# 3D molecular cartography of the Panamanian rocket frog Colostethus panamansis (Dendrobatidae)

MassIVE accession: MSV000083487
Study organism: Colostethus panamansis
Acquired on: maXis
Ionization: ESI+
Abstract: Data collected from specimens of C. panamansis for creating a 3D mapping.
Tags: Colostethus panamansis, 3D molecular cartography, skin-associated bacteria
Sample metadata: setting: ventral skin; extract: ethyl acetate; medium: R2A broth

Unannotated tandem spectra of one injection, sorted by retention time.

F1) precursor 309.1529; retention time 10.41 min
strong (>30%): 103.058 107.049 119.050 128.061 130.040 131.050 137.062 143.083 147.045 162.065 163.070 171.081 175.076 188.081 207.077 223.081 230.086 235.072 236.083 255.099 267.103
medium (5-30%): 105.070 107.085 117.017 117.071 133.069 137.094 141.069 178.080 187.075 191.094 205.114 221.082 249.094 249.124 253.086

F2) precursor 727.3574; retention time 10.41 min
strong (>30%): 667.327 727.352
medium (5-30%): 99.095 104.110 145.100 177.051 193.121 201.048 227.095 243.205 249.182 253.107 285.219 351.221 383.204 402.868 407.198 425.217 428.248 487.267 488.306 492.882 537.291 547.242 547.290 548.294 549.350 607.312 608.310 609.326 665.309 666.345 668.330 670.287 725.352 725.399

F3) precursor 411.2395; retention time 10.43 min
strong (>30%): 351.213 411.241
medium (5-30%): 105.072 109.103 121.100 131.085 145.101 147.120 148.081 153.039 166.995 174.968 195.111 199.118 201.129 205.121 207.094 209.115 217.166 221.125 231.094 255.087 268.989 288.267 289.179 291.190 292.188 309.146 313.063 320.185 321.204 352.221 365.175 391.028 396.303 409.209

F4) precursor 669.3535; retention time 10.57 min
strong (>30%): 609.322 669.345
medium (5-30%): 119.084 161.135 213.157 337.105 369.240 429.259 437.193 489.289 547.280 549.302 607.318 610.325 622.027 667.337
weak (<5%): 133.102 141.085 145.099 157.100 216.186 275.132 305.240 353.194 355.248 356.175 427.290 490.289 548.290 550.343 550.529 599.433 611.415 612.313 666.293 666.365

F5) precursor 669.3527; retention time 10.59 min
strong (>30%): 337.105 489.279 549.300 609.321 610.328
medium (5-30%): 107.087 111.083 135.079 161.137 173.132 188.154 248.132 287.160 287.247 305.251 323.184 337.233 353.197 354.191 369.251 397.375 399.207 429.260 430.264 437.185 490.288 507.612 547.326 550.297 599.419 607.318 611.330 622.035 666.326 666.424 667.334

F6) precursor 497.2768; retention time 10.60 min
strong (>30%): 377.231 437.252 497.275
medium (5-30%): 105.072 107.086 121.094 163.072 177.090 235.206 271.169 315.197 317.207 375.211 376.217 377.170 378.239 435.236 437.200 438.253 495.215 495.260 495.330
weak (<5%): 99.072 122.104 135.117 175.147 177.122 193.134 200.152 211.089 234.116 293.145 318.218 375.137 417.179 436.242

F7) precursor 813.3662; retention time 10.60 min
strong (>30%): 753.323 813.361
medium (5-30%): 103.119 196.121 233.075 251.178 252.179 311.201 371.223 372.232 397.220 397.252 407.245 437.193 438.190 439.203 453.236 513.291 573.302 633.323 657.844 691.319 693.308 693.349 694.316 695.374 751.409 753.431 754.335 754.424 755.349 810.427 811.388 811.444 811.490
weak (<5%): 287.129

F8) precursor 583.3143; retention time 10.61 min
strong (>30%): 523.285 583.309
medium (5-30%): 121.100 161.134 243.209 261.216 337.097 343.230 401.234 403.246 461.254 463.269 464.244 464.277 521.283 524.299 525.310 581.297 581.329
weak (<5%): 109.104 135.119 163.119 187.150 190.098 191.111 217.033 233.846 261.149 277.175 289.147 341.210 356.658 455.227 456.214 465.282 580.473

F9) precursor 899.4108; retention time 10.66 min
strong (>30%): 899.401
medium (5-30%): 109.099 123.081 177.129 183.097 238.168 277.190 279.197 289.090 321.204 323.254 337.216 377.230 377.269 437.197 438.192 481.269 498.280 553.233 557.253 579.318 600.434 652.285 720.355 779.356 780.392 839.388 839.457 840.374 841.408 895.586 896.472 896.606 897.410 897.452 897.515

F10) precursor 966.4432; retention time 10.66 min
strong (>30%): 303.203 363.232 543.289 549.374 846.390 906.403 907.416
medium (5-30%): 131.085 137.094 147.122 157.123 169.124 231.083 239.205 241.005 267.165 344.244 371.251 373.158 423.245 437.191 448.242 457.291 483.276 484.276 487.222 495.245 562.344 563.320 570.170 585.329 605.314 651.394 681.184 962.508 963.415

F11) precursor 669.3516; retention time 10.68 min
strong (>30%): 609.323 669.346
medium (5-30%): 107.085 159.123 185.132 227.179 325.202 353.229 389.229 427.243 429.265 487.269 489.240 489.279 490.282 547.287 549.305 550.297 599.425 607.312 610.328 611.333 622.030 667.334 667.415
weak (<5%): 175.148 177.113 189.159 285.219 337.210 365.133 428.239 435.216 459.238 548.278 608.303

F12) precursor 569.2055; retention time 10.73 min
strong (>30%): 569.199
medium (5-30%): 567.348
weak (<5%): 95.081 97.029 109.099 136.086 159.109 162.995 163.074 175.148 177.115 177.160 189.110 206.022 209.123 261.111 261.145 265.252 277.215 278.215 280.158 282.279 283.283 284.282 293.219 309.205 326.288 337.107 361.205 377.118 389.266 449.297 509.314 510.282 566.412 567.224
